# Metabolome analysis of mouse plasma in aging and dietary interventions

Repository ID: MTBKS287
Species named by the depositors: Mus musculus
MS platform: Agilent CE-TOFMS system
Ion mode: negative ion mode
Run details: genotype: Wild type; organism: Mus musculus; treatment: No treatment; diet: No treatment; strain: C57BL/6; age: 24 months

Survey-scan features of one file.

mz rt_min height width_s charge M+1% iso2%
60.338 2.11 5.3e3 6 - - -
58.901 2.11 4.2e3 7 - - -
118.604 2.11 1.9e3 6 - - -
120.626 2.12 3.9e3 6 - - -
60.682 2.12 3.4e3 6 - - -
123.989 2.12 2.5e3 9 - - -
120.447 2.13 5.0e3 5 - - -
60.474 2.13 4.4e3 5 - - -
118.186 2.13 2.1e3 5 - - -
120.479 2.14 4.5e3 7 - - -
118.092 2.14 2.2e3 7 - - -
61.610 2.16 1.7e3 5 - - -
119.899 2.17 8.8e3 7 - - -
118.959 2.17 1.9e3 8 - - -
61.719 2.17 1.7e3 6 - - -
121.843 2.17 1.7e3 5 - - -
120.211 2.18 8.1e3 7 - - -
60.519 2.18 4.3e3 3 - - -
92.392 2.19 2.0e3 5 - - -
92.471 2.19 1.7e3 8 - - -
121.972 2.20 1.4e3 9 - - -
120.511 2.21 4.2e3 5 - - -
118.054 2.22 2.1e3 4 - - -
60.113 2.23 9.1e3 8 - - -
60.185 2.23 7.1e3 30 - - -
106.022 2.23 2.2e3 25 - - -
144.991 2.23 1.5e3 7 - - -
60.167 2.24 7.3e3 18 - - -
60.438 2.24 4.7e3 6 - - -
58.919 2.24 4.2e3 5 - - -
60.619 2.24 3.7e3 5 - - -
120.793 2.24 3.2e3 8 - - -
122.047 2.24 3.0e3 5 - - -
118.667 2.24 2.0e3 5 - - -
120.998 2.27 2.8e3 6 - - -
123.994 2.27 2.4e3 19 - - -
121.625 2.28 2.0e3 7 - - -
59.923 2.29 8.3e3 5 - - -
121.343 2.29 2.3e3 6 - - -
61.113 2.30 3.0e3 10 - - -
682.023 2.31 2.0e3 77 - - -
58.910 2.32 4.3e3 7 - - -
61.309 2.32 2.1e3 5 - - -
89.024 2.32 1.6e3 143 - - -
121.523 2.33 2.1e3 6 - - -
121.843 2.33 1.6e3 4 - - -
124.036 2.36 2.2e3 18 - - -
92.218 2.37 3.4e3 5 - - -
92.303 2.37 2.7e3 7 - - -
61.628 2.37 1.7e3 5 - - -
92.337 2.38 2.3e3 3 - - -
118.085 2.38 2.0e3 5 - - -
92.549 2.38 1.6e3 5 - - -
118.155 2.39 2.2e3 6 - - -
155.000 2.39 1.5e3 7 - - -
60.248 2.40 6.1e3 8 - - -
121.497 2.40 2.1e3 8 - - -
118.933 2.40 1.9e3 4 - - -
96.970 2.40 1.7e3 40 - - -
60.212 2.41 6.6e3 11 - - -
60.618 2.41 3.6e3 5 - - -
121.554 2.42 1.9e3 6 - - -
58.599 2.46 3.8e3 3 - - -
61.473 2.46 1.9e3 5 - - -
123.994 2.47 2.2e3 4 - - -
92.191 2.48 3.9e3 11 - - -
92.297 2.50 2.7e3 5 - - -
118.566 2.50 2.0e3 6 - - -
121.747 2.50 1.7e3 6 - - -
92.147 2.51 8.0e3 11 - - -
58.741 2.51 4.5e3 7 - - -
75.980 2.51 2.1e3 186 - - -
61.560 2.51 1.8e3 7 - - -
120.998 2.52 2.7e3 8 - - -
121.195 2.52 2.6e3 7 - - -
121.240 2.52 2.4e3 7 - - -
118.876 2.52 1.7e3 4 - - -
60.863 2.53 2.9e3 11 - - -
60.121 2.56 9.1e3 5 - - -
58.830 2.56 4.6e3 9 - - -
121.676 2.56 1.7e3 5 - - -
60.469 2.57 4.6e3 5 - - -
121.818 2.58 1.5e3 6 - - -
58.564 2.59 3.3e3 4 - - -
77.024 2.60 1.7e3 8 - - -
60.139 2.61 9.1e3 7 - - -
122.042 2.62 3.0e3 7 - - -
120.703 2.63 3.5e3 6 - - -
194.989 2.63 1.5e3 15 - - -
121.869 2.65 1.6e3 6 - - -
118.186 2.66 2.4e3 5 - - -
59.842 2.67 9.6e3 6 - - -
60.094 2.68 1.0e4 7 - - -
59.955 2.68 7.8e3 4 - - -
58.573 2.70 3.6e3 5 - - -
144.991 2.70 1.5e3 7 - - -
60.167 2.71 7.2e3 5 - - -
61.656 2.73 1.7e3 5 - - -
61.884 2.73 1.4e3 5 - - -
92.133 2.75 8.2e3 31 - - -
